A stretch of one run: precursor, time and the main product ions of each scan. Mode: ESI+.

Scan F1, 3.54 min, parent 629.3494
{mz=207.176 | y=324 / mz=207.099 | y=2776 / mz=177.089 | y=9999 / mz=172.072 | y=2571}

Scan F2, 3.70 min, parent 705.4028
{mz=673.370 | y=430 / mz=360.209 | y=904 / mz=359.205 | y=6327 / mz=284.156 | y=2226 / mz=283.234 | y=339 / mz=283.153 | y=9999 / mz=283.018 | y=473 / mz=208.110 | y=425 / mz=207.191 | y=446 / mz=207.099 | y=2070 / mz=177.089 | y=400 / mz=163.073 | y=267}

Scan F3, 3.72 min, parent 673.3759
{mz=673.375 | y=9999 / mz=668.910 | y=542 / mz=527.116 | y=247 / mz=441.254 | y=137 / mz=360.200 | y=1031 / mz=360.128 | y=275 / mz=359.884 | y=247 / mz=359.202 | y=6254 / mz=357.658 | y=649 / mz=329.193 | y=1400 / mz=284.157 | y=937 / mz=283.305 | y=248 / mz=283.154 | y=1689 / mz=283.125 | y=583 / mz=277.154 | y=220 / mz=253.146 | y=958 / mz=177.125 | y=385 / mz=177.088 | y=1345}

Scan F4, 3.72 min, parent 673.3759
{mz=673.373 | y=897 / mz=361.814 | y=568 / mz=360.155 | y=244 / mz=359.831 | y=292 / mz=359.239 | y=1047 / mz=359.202 | y=4650 / mz=357.212 | y=305 / mz=327.271 | y=286 / mz=297.818 | y=773 / mz=284.248 | y=206 / mz=284.155 | y=5771 / mz=283.150 | y=9999 / mz=207.100 | y=4331 / mz=177.088 | y=3144}

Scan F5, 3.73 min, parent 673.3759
{mz=494.274 | y=231 / mz=283.148 | y=1975 / mz=253.144 | y=222 / mz=207.160 | y=288 / mz=207.098 | y=9999 / mz=191.104 | y=1214 / mz=177.147 | y=341 / mz=177.090 | y=8373}

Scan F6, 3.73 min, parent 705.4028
{mz=705.412 | y=669 / mz=673.373 | y=623 / mz=599.348 | y=966 / mz=497.971 | y=456 / mz=387.821 | y=249 / mz=360.208 | y=1606 / mz=359.205 | y=961 / mz=313.709 | y=251 / mz=285.337 | y=2037 / mz=284.150 | y=644 / mz=283.709 | y=965 / mz=283.153 | y=9999 / mz=226.865 | y=213 / mz=207.136 | y=332 / mz=207.096 | y=3945 / mz=174.877 | y=664}

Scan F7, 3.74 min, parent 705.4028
{mz=505.109 | y=214 / mz=456.938 | y=342 / mz=421.161 | y=258 / mz=297.133 | y=307 / mz=283.182 | y=861 / mz=283.156 | y=3305 / mz=254.139 | y=2093 / mz=208.099 | y=834 / mz=208.044 | y=385 / mz=207.181 | y=386 / mz=207.098 | y=9999 / mz=177.089 | y=4433}

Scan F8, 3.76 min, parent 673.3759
{mz=673.374 | y=9999 / mz=670.271 | y=670 / mz=657.744 | y=226 / mz=657.370 | y=1082 / mz=597.316 | y=278 / mz=431.496 | y=181 / mz=359.765 | y=552 / mz=359.257 | y=429 / mz=359.207 | y=2986 / mz=329.224 | y=269 / mz=329.199 | y=743 / mz=283.891 | y=226 / mz=283.229 | y=290 / mz=283.199 | y=871 / mz=283.154 | y=8681 / mz=117.932 | y=259}

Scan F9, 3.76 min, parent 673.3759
{mz=448.446 | y=456 / mz=360.204 | y=2885 / mz=359.254 | y=856 / mz=359.206 | y=8485 / mz=283.299 | y=944 / mz=283.211 | y=798 / mz=283.153 | y=9999 / mz=207.094 | y=1197 / mz=194.951 | y=285 / mz=177.085 | y=2800}

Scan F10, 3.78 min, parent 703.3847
{mz=688.929 | y=543 / mz=516.861 | y=544 / mz=388.472 | y=977 / mz=344.778 | y=560 / mz=319.984 | y=1086 / mz=283.157 | y=3383 / mz=253.014 | y=545 / mz=207.773 | y=543 / mz=207.099 | y=9999 / mz=206.071 | y=2154 / mz=191.103 | y=1308 / mz=177.088 | y=2983 / mz=118.136 | y=543}

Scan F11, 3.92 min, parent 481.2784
{mz=419.233 | y=250 / mz=359.210 | y=279 / mz=341.156 | y=1665 / mz=329.260 | y=371 / mz=329.194 | y=2016 / mz=297.157 | y=277 / mz=297.140 | y=375 / mz=297.088 | y=1112 / mz=285.170 | y=888 / mz=283.148 | y=4936 / mz=253.146 | y=593 / mz=240.131 | y=516 / mz=239.125 | y=1460 / mz=207.155 | y=270 / mz=207.099 | y=9999 / mz=207.051 | y=670 / mz=197.106 | y=1775 / mz=195.189 | y=455 / mz=193.119 | y=676 / mz=177.088 | y=5312 / mz=163.075 | y=1222 / mz=123.069 | y=297}

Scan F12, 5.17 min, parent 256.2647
{mz=256.266 | y=9999 / mz=186.185 | y=446 / mz=144.148 | y=1041 / mz=144.137 | y=1858 / mz=128.104 | y=1188 / mz=116.114 | y=337 / mz=116.104 | y=421}

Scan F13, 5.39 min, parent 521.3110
{mz=521.309 | y=9999 / mz=519.403 | y=151 / mz=518.990 | y=326 / mz=518.611 | y=165 / mz=517.930 | y=330 / mz=517.541 | y=228 / mz=466.238 | y=843 / mz=462.987 | y=90 / mz=462.968 | y=245 / mz=444.681 | y=82 / mz=415.325 | y=130 / mz=320.987 | y=212 / mz=318.324 | y=102 / mz=295.098 | y=82 / mz=230.750 | y=82 / mz=148.035 | y=195 / mz=148.023 | y=277 / mz=128.048 | y=98 / mz=101.951 | y=81}

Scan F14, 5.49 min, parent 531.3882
{mz=500.397 | y=344 / mz=500.359 | y=398 / mz=457.094 | y=207 / mz=437.319 | y=1758 / mz=423.337 | y=400 / mz=423.314 | y=1349 / mz=393.295 | y=724 / mz=337.886 | y=215 / mz=317.251 | y=567 / mz=316.173 | y=415 / mz=315.295 | y=634 / mz=315.182 | y=929 / mz=310.072 | y=1672 / mz=309.137 | y=869 / mz=285.006 | y=413 / mz=284.975 | y=497 / mz=283.245 | y=275 / mz=283.152 | y=8334 / mz=281.295 | y=337 / mz=269.916 | y=294 / mz=269.309 | y=443 / mz=267.893 | y=256 / mz=267.866 | y=881 / mz=253.145 | y=3430 / mz=239.127 | y=6552 / mz=221.089 | y=1539 / mz=207.146 | y=316 / mz=207.099 | y=9999 / mz=206.925 | y=392 / mz=205.881 | y=529 / mz=177.135 | y=279 / mz=177.087 | y=5532 / mz=163.073 | y=4401}

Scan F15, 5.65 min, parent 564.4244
{mz=564.426 | y=9999 / mz=560.725 | y=387 / mz=532.539 | y=155 / mz=532.457 | y=341 / mz=532.393 | y=3061 / mz=520.402 | y=1030 / mz=506.041 | y=275 / mz=502.380 | y=1222 / mz=502.259 | y=247 / mz=500.363 | y=1557 / mz=488.391 | y=677 / mz=488.345 | y=1083 / mz=459.396 | y=244 / mz=459.345 | y=1933 / mz=456.344 | y=2363 / mz=427.403 | y=214 / mz=427.323 | y=3745 / mz=332.389 | y=306 / mz=309.281 | y=495 / mz=292.896 | y=336 / mz=239.124 | y=825}

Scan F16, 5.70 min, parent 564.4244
{mz=562.779 | y=1062 / mz=532.976 | y=474 / mz=500.880 | y=1462 / mz=500.368 | y=5727 / mz=489.559 | y=1066 / mz=488.667 | y=467 / mz=488.382 | y=4406 / mz=485.311 | y=512 / mz=482.394 | y=910 / mz=469.319 | y=2527 / mz=468.403 | y=853 / mz=468.338 | y=6254 / mz=460.465 | y=1063 / mz=459.351 | y=2732 / mz=456.336 | y=1422 / mz=441.315 | y=865 / mz=427.842 | y=1297 / mz=427.490 | y=461 / mz=427.314 | y=5756 / mz=399.316 | y=1816 / mz=367.288 | y=1159 / mz=301.207 | y=2966 / mz=257.137 | y=1517 / mz=257.004 | y=607 / mz=209.114 | y=9999 / mz=208.234 | y=464 / mz=195.121 | y=768 / mz=195.098 | y=2427 / mz=177.120 | y=920 / mz=177.087 | y=9428 / mz=165.088 | y=3037 / mz=165.047 | y=1820 / mz=163.068 | y=1974 / mz=153.086 | y=1300 / mz=139.072 | y=4421 / mz=135.847 | y=1282}

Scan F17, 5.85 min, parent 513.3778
{mz=513.381 | y=3952 / mz=438.466 | y=508 / mz=438.335 | y=877 / mz=438.200 | y=313 / mz=438.146 | y=463 / mz=437.374 | y=668 / mz=437.326 | y=4067 / mz=329.190 | y=1452 / mz=283.199 | y=1378 / mz=283.151 | y=9999 / mz=281.778 | y=251 / mz=254.144 | y=713 / mz=254.111 | y=418 / mz=253.320 | y=219 / mz=253.219 | y=378 / mz=253.143 | y=4458 / mz=207.098 | y=6137 / mz=177.992 | y=250 / mz=177.111 | y=630 / mz=177.087 | y=2254}

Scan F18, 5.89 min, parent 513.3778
{mz=513.379 | y=940 / mz=510.960 | y=259 / mz=350.876 | y=435 / mz=327.245 | y=413 / mz=253.139 | y=2334 / mz=223.129 | y=4001 / mz=207.166 | y=413 / mz=207.138 | y=259 / mz=207.106 | y=2115 / mz=207.097 | y=2866 / mz=191.101 | y=593 / mz=179.205 | y=332 / mz=178.086 | y=745 / mz=177.089 | y=9999 / mz=150.106 | y=693 / mz=150.074 | y=2854}

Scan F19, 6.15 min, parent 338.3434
{mz=321.317 | y=2395 / mz=303.303 | y=3152 / mz=240.272 | y=2458 / mz=238.220 | y=2649 / mz=226.212 | y=3818 / mz=205.197 | y=2041 / mz=195.211 | y=1857 / mz=170.156 | y=3183 / mz=156.139 | y=1391 / mz=149.131 | y=9999 / mz=142.122 | y=4975 / mz=139.111 | y=2834 / mz=137.138 | y=503 / mz=128.067 | y=861 / mz=111.113 | y=5283 / mz=109.099 | y=4543}

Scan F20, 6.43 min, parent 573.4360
{mz=329.193 | y=440 / mz=253.141 | y=1061 / mz=223.155 | y=260 / mz=223.125 | y=1013 / mz=207.100 | y=3098 / mz=193.114 | y=249 / mz=191.105 | y=611 / mz=178.086 | y=1228 / mz=177.089 | y=9999 / mz=163.068 | y=383}

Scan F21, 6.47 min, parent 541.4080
{mz=424.760 | y=249 / mz=398.849 | y=211 / mz=329.201 | y=1193 / mz=300.973 | y=541 / mz=253.134 | y=2018 / mz=252.748 | y=481 / mz=223.144 | y=692 / mz=223.126 | y=1579 / mz=207.151 | y=364 / mz=207.100 | y=7323 / mz=177.087 | y=9999}

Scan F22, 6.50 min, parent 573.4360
{mz=556.403 | y=1143 / mz=541.406 | y=4028 / mz=518.151 | y=211 / mz=476.664 | y=211 / mz=465.337 | y=2295 / mz=283.223 | y=285 / mz=283.147 | y=6293 / mz=253.756 | y=295 / mz=253.140 | y=3213 / mz=225.249 | y=211 / mz=223.133 | y=1247 / mz=207.250 | y=347 / mz=207.169 | y=222 / mz=207.102 | y=9999 / mz=206.171 | y=339 / mz=177.090 | y=3679}

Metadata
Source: Salinispora cortesiana
MS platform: 6520 Quadrupole Time-of-Flight LC/MS
Preparation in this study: Cultures grown in A1 medium, extracted with ethyl acetate at day 7 and 12; LC-MS on an Agilent 6520 Q-TOF, positive ionization.
Extract: ethyl acetate
Time: day 7
Setting: isolation site: Sea of Cortez
Strain: CNY_202
Medium: A1 medium
Title: Salinispora chemotyping project
Keywords: salinispora
